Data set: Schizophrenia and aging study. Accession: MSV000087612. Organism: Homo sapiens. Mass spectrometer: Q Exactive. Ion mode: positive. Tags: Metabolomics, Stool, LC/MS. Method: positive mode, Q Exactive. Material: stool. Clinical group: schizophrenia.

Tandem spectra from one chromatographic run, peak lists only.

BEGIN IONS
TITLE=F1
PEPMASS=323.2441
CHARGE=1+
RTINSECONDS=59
323.244 999
128.107 101
196.145 86
86.097 72
260.193 42
300.924 37
267.294 36
129.829 30
162.804 30
74.939 28
59.038 26
END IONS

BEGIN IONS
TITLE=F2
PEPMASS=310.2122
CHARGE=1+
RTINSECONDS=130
310.213 999
86.097 151
90.977 95
266.093 87
294.216 78
167.107 74
175.178 65
235.223 64
67.045 60
59.967 53
56.045 46
END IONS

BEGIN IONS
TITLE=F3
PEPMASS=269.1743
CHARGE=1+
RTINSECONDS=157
269.174 999
123.042 165
197.117 164
233.154 116
84.081 101
179.107 90
93.070 83
80.948 81
195.149 79
119.086 79
243.915 78
135.003 77
118.856 75
107.086 72
241.914 71
143.932 68
118.123 64
90.914 63
54.056 55
END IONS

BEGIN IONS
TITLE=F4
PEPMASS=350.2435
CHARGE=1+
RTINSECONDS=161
350.244 999
196.145 113
90.977 98
128.107 68
86.096 58
193.246 45
269.081 44
237.969 43
287.123 40
97.065 40
307.738 40
91.887 39
77.961 38
153.191 35
END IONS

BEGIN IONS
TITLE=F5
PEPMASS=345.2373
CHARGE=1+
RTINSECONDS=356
345.238 999
119.086 19
76.039 11
91.889 9
121.101 7
60.045 7
90.977 7
95.085 6
69.070 6
122.974 5
106.050 5
93.070 5
279.735 5
135.117 5
END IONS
